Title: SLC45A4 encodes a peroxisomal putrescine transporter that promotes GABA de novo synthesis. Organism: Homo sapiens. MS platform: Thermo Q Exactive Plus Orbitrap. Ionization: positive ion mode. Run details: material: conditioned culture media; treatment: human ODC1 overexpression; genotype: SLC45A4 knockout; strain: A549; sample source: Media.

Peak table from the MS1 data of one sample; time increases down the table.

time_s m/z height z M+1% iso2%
415 556.885 6.2e4 - - -
415 584.357 5.0e4 - - -
415 117.030 4.7e4 - - -
415 242.053 4.5e4 - - -
415 612.943 4.4e4 - - -
415 540.890 4.3e4 - - -
415 430.265 4.0e4 - - -
415 529.922 4.0e4 - - -
415 597.913 2.0e5 1 20 -
415 478.859 6.5e4 - - -
415 206.067 4.2e4 - - -
415 131.057 4.2e4 - - -
415 139.050 1.9e5 - - -
415 184.046 8.3e4 - - -
415 185.021 5.9e4 - - -
415 119.086 4.7e4 - - -
415 124.024 3.9e4 - - -
416 157.170 8.7e4 - - -
416 100.087 8.7e4 - - -
416 96.056 4.9e4 - - -
416 438.379 4.1e4 - - -
416 244.264 4.6e4 - - -
416 210.097 4.2e4 - - -
417 164.029 1.1e5 - - -
417 245.113 1.0e5 - - -
417 392.265 5.7e4 - - -
417 474.291 5.2e4 - - -
417 182.102 9.8e4 - - -
417 406.280 7.0e4 - - -
417 165.076 5.1e4 - - -
418 121.069 7.0e4 - - -
419 315.123 1.1e5 - - -
419 128.071 4.6e4 - - -
420 125.071 1.8e5 - - -
420 149.060 1.8e5 - - -
420 227.991 6.8e4 - - -
420 160.097 5.1e4 - - -
420 210.019 4.5e4 - - -
420 168.063 4.0e4 - - -
421 141.066 6.1e4 - - -
421 250.995 4.9e4 - - -
421 221.078 4.3e4 - - -
421 181.134 3.9e4 - - -
421 205.068 3.9e4 - - -
421 292.987 3.9e4 - - -
421 74.061 1.3e5 - - -
421 318.264 3.8e4 - - -
421 294.155 1.8e5 - - -
421 179.118 4.2e4 - - -
421 126.066 4.1e4 - - -
422 438.379 4.0e4 - - -
422 206.129 3.9e4 - - -
424 198.074 4.0e4 - - -
425 540.330 4.0e4 - - -
426 113.035 4.3e4 - - -
426 178.022 5.9e4 - - -
427 123.085 4.5e4 - - -
428 180.049 6.0e4 - - -
428 385.210 4.8e4 - - -
428 120.003 4.5e4 - - -
428 158.067 4.1e4 - - -
428 222.062 3.9e4 - - -
429 130.061 1.2e5 - - -
429 111.017 4.2e4 - - -
429 76.040 1.9e5 - - -
429 249.050 1.3e5 - - -
429 540.330 4.1e4 - - -
429 347.094 1.3e5 - - -
429 234.170 1.0e5 - - -
429 155.076 4.0e4 - - -
430 90.055 2.1e5 - - -
430 141.041 1.1e5 - - -
430 369.076 6.2e4 - - -
430 163.983 5.0e4 - - -
431 284.134 4.1e4 - - -
431 138.030 4.0e4 - - -
431 269.016 1.4e5 - - -
432 232.023 5.7e4 - - -
432 208.935 5.3e4 - - -
433 264.060 7.4e4 - - -
433 226.034 4.3e4 - - -
437 227.068 1.2e5 - - -
438 540.330 4.3e4 - - -
438 203.092 4.1e4 - - -
438 628.382 4.0e4 - - -
439 296.100 6.4e4 - - -
440 242.079 1.8e5 - - -
440 247.034 7.9e4 - - -
442 225.052 1.5e5 - - -
444 628.383 5.4e4 - - -
445 237.196 8.1e4 - - -
446 235.154 4.1e4 - - -
446 207.123 3.9e4 - - -
446 108.084 5.1e4 - - -
446 273.167 4.0e4 - - -
446 213.022 4.0e4 - - -
447 104.071 1.9e5 - - -
447 230.140 3.8e4 - - -
447 330.958 5.6e4 - - -
447 185.081 4.8e4 - - -
